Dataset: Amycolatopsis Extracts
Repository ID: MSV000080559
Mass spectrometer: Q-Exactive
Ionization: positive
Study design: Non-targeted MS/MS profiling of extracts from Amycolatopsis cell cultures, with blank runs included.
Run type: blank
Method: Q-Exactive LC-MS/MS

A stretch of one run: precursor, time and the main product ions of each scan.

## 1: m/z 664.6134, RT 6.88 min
m/z          Int.
-------------------------
81.0699      5
83.0857      6
97.1013      4
209.1171     26
237.1120     30
293.1736     7
309.2783     71
311.2937     100
439.2073     5
440.2086     6
489.3953     5
496.2691     11
552.3317     5
563.4658     6
608.3940     5

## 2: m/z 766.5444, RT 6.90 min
m/z          Int.
-------------------------
89.0419      12
109.1014     4
116.0530     59
128.1434     4
172.1155     94
204.0877     100
206.1035     10
207.1017     42
235.0965     12
367.3567     11
496.2576     4
537.4898     14
766.5342     4

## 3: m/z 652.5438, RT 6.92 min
m/z          Int.
-------------------------
137.0959     5
161.0960     4
165.0912     16
193.0856     5
207.1016     29
225.1125     9
253.1069     16
263.1635     5
297.2782     14
309.1690     100
311.2942     16
365.2328     8
561.4506     11
617.5113     11

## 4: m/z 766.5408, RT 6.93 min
m/z          Int.
-------------------------
81.0701      4
89.0423      4
116.0530     61
128.1437     4
172.1156     99
204.0877     100
206.1035     16
207.1019     34
235.0969     11
367.3570     10
537.4885     16
766.5514     5

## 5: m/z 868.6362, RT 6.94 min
m/z          Int.
-------------------------
204.1749     28
222.1852     5
302.1511     100
868.6420     19

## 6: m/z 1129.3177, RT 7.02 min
m/z          Int.
-------------------------
91.0575      78
149.0452     28
167.0554     60
168.0572     5
221.0844     29
222.0851     5
225.0431     60
226.0440     13
227.0223     10
239.0950     84
240.0953     28
281.0513     12
283.0307     8
285.0099     38
286.0100     10
299.0612     100
300.0619     30
341.0176     5
344.9766     13
355.0699     69
356.0699     31
359.0288     63
360.0292     34
373.0795     5
415.0366     10
418.9952     9
429.0898     28
430.0908     22

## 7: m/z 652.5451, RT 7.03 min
m/z          Int.
-------------------------
87.0442      9
95.0855      5
145.0496     13
161.0961     3
165.0910     11
179.1074     5
189.0907     4
207.1018     22
209.1169     5
209.1537     3
225.1127     5
235.0954     3
245.1538     14
253.1073     13
263.1640     34
281.1383     12
283.2626     4
291.1585     16
297.2781     47
309.1691     100
311.2938     49
365.2324     8
397.3320     18
477.3915     4
561.4542     3
617.5179     21

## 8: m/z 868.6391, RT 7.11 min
m/z          Int.
-------------------------
204.1747     29
222.1865     7
302.1511     100
868.6392     19

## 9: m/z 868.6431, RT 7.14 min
m/z          Int.
-------------------------
204.1749     29
222.1852     5
302.1510     100
868.6383     16

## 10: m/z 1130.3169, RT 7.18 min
m/z          Int.
-------------------------
91.0575      100
149.0451     28
167.0557     66
168.0549     9
221.0846     24
225.0432     48
239.0950     82
240.0961     23
281.0502     10
285.0092     32
286.0096     10
295.1026     11
299.0612     88
300.0622     35
301.0592     21
344.9767     13
355.0701     66
356.0704     30
357.0702     23
359.0295     55
360.0288     25
361.0277     23
373.0829     10
415.0369     6
418.9976     6
429.0890     23
430.0887     14
431.0889     20

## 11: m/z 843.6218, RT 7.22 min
m/z          Int.
-------------------------
91.1213      5
100.9141     5
121.0945     6
148.0474     6
155.9659     6
289.2162     12
339.2478     7
555.3820     10
640.2383     8
825.6098     32
843.6184     100

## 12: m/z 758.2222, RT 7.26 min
m/z          Int.
-------------------------
91.0575      35
149.0452     17
167.0558     33
221.0849     5
225.0433     20
239.0956     24
281.0513     11
283.0307     5
285.0101     11
299.0616     100
344.9773     18
355.0705     18
359.0293     45
415.0374     15
429.0899     14
447.3468     5
503.1081     10

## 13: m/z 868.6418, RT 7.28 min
m/z          Int.
-------------------------
204.1750     30
222.1862     5
302.1514     100
868.6432     21

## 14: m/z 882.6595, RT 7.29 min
m/z          Int.
-------------------------
204.1749     26
222.1857     5
302.1513     100
882.6661     16

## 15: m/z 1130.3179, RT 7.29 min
m/z          Int.
-------------------------
91.0575      100
114.0734     6
149.0451     30
167.0558     65
221.0846     23
225.0435     63
226.0440     15
239.0948     92
240.0957     18
241.0927     10
281.0512     11
285.0087     39
286.0103     6
299.0613     96
300.0627     33
301.0596     27
344.9765     16
345.9736     9
355.0705     73
356.0718     30
357.0687     20
359.0291     73
360.0278     24
361.0267     21
429.0891     40
430.0891     18
431.0866     17
447.3469     11

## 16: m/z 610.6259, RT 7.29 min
m/z          Int.
-------------------------
281.2950     33
282.2790     100
283.2624     5
299.3058     23
309.3260     32
310.3101     91
327.3370     22
565.5620     43

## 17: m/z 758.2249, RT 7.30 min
m/z          Int.
-------------------------
91.0575      33
149.0450     18
152.8541     4
160.0471     3
167.0559     32
221.0837     5
225.0436     14
239.0952     31
239.7606     3
281.0517     12
284.2971     3
285.0099     6
299.0613     100
341.0180     4
344.9779     16
355.0693     16
359.0280     37
415.0380     20
429.0893     13
503.1069     8

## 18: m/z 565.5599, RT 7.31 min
m/z          Int.
-------------------------
281.2950     29
282.2791     100
299.3055     21
309.3262     28
310.3102     95
313.3292     4
327.3372     24

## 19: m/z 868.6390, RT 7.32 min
m/z          Int.
-------------------------
95.0854      4
109.1014     3
204.1752     29
222.1860     5
302.1515     100
868.6407     20

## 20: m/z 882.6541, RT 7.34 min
m/z          Int.
-------------------------
178.1594     3
204.1750     27
302.1514     100
882.6605     17

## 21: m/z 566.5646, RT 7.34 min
m/z          Int.
-------------------------
254.2840     4
281.2948     26
282.2763     75
283.2823     75
299.3056     19
300.3087     20
309.3264     21
310.3059     58
311.3135     100
313.3288     5
327.3376     14
328.3400     21

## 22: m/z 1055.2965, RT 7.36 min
m/z          Int.
-------------------------
91.0576      85
91.9296      6
149.0452     16
167.0562     51
221.0848     7
225.0430     48
239.0955     71
240.0957     18
281.0515     10
283.0298     9
285.0104     33
286.0102     5
295.1037     5
299.0619     100
300.0623     36
344.9775     8
345.9765     10
355.0704     81
356.0714     33
359.0300     50
360.0297     11
373.0842     6
397.2959     5
416.0377     5
429.0882     10
464.4396     5
592.1734     6
885.4673     6

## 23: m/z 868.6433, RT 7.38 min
m/z          Int.
-------------------------
204.1751     27
222.1861     8
302.1514     100
868.6420     20

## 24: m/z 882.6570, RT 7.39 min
m/z          Int.
-------------------------
204.1749     27
222.1856     6
302.1168     3
302.1513     100
882.6580     16

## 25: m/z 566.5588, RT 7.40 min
m/z          Int.
-------------------------
254.2847     4
281.2950     24
282.2762     83
282.3049     5
283.2825     100
299.3053     22
300.3093     21
309.3257     26
310.3058     71
311.3135     93
312.3242     4
313.3294     9
327.3359     16
328.3392     21
524.6079     4

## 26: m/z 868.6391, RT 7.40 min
m/z          Int.
-------------------------
204.1750     31
222.1858     7
302.1511     100
868.6403     17

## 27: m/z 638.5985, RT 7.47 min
m/z          Int.
-------------------------
81.0702      3
95.0856      4
123.1172     4
133.1011     5
147.1171     3
151.1118     3
155.0702     4
165.1275     13
193.1222     4
221.1175     5
249.1852     10
277.1799     21
283.2630     100
310.3111     3
311.2940     96
463.4151     8
519.4775     40
529.4633     8
547.4725     8

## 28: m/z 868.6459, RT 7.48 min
m/z          Int.
-------------------------
81.0700      4
204.1749     26
222.1856     5
302.1513     100
868.6411     17

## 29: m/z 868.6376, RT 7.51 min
m/z          Int.
-------------------------
81.0699      4
204.1749     27
222.1858     5
302.1513     100
868.6433     18

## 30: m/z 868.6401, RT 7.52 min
m/z          Int.
-------------------------
81.0700      4
109.1014     4
175.0394     5
204.1751     30
222.1861     6
302.1515     100
868.6462     17

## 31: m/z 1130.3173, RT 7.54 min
m/z          Int.
-------------------------
91.0575      100
149.0451     23
167.0559     58
221.0847     29
222.0859     5
225.0433     60
226.0440     6
239.0954     79
240.0950     20
241.0924     16
268.9776     6
281.0512     12
285.0093     34
286.0099     6
287.0082     6
299.0616     93
300.0621     33
301.0587     20
355.0706     72
356.0716     27
357.0676     22
359.0290     65
360.0291     22
361.0261     20
373.0811     5
429.0892     35
430.0897     15
431.0872     11

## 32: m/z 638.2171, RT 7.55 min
m/z          Int.
-------------------------
121.0995     3
123.1151     7
133.0630     4
133.0994     9
137.0580     4
147.1169     6
151.1121     6
155.0704     7
165.1276     24
175.1120     7
193.1223     10
203.1797     3
207.1746     5
211.1332     4
221.1176     10
231.1743     5
249.1850     21
277.1796     50
283.2630     31
311.2941     30
447.3484     3
463.4147     21
519.4777     100
529.4619     16
547.4722     26

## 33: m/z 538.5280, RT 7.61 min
m/z          Int.
-------------------------
254.2485     4
281.2961     9
282.2781     100
283.2824     39
299.3052     8
300.2882     11
538.5303     11

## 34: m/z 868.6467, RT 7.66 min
m/z          Int.
-------------------------
204.1750     31
222.1855     6
302.1514     100
868.6434     14

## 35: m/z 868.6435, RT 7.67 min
m/z          Int.
-------------------------
204.1750     31
222.1857     6
302.1513     100
868.6436     17

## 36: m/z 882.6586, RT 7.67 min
m/z          Int.
-------------------------
178.1592     5
204.1749     27
222.1855     5
302.1513     100
882.6591     18

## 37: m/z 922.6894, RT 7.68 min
m/z          Int.
-------------------------
232.2061     5
258.2218     28
276.2320     8
356.1992     100
922.6906     18

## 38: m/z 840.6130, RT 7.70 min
m/z          Int.
-------------------------
136.1123     4
162.1280     30
180.1385     4
204.1752     5
206.1905     3
260.1047     100
302.1514     18
304.1671     12
567.4980     3
840.6136     19

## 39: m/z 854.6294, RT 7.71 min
m/z          Int.
-------------------------
204.1750     27
222.1856     5
274.1206     3
302.1514     100
854.6282     18

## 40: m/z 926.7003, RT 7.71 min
m/z          Int.
-------------------------
204.1749     23
222.1856     5
302.1514     100
304.1672     4
868.6441     30

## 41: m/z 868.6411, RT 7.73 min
m/z          Int.
-------------------------
204.1750     29
222.1857     5
302.1512     100
868.6441     18

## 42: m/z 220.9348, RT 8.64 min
m/z          Int.
-------------------------
83.0855      5
90.9767      100
109.1012     5
111.0809     6
121.1011     4
124.0939     3
133.1005     4
137.0964     4
153.0918     5
161.0964     11
165.0910     4
174.9846     14
175.1483     13
193.1586     14
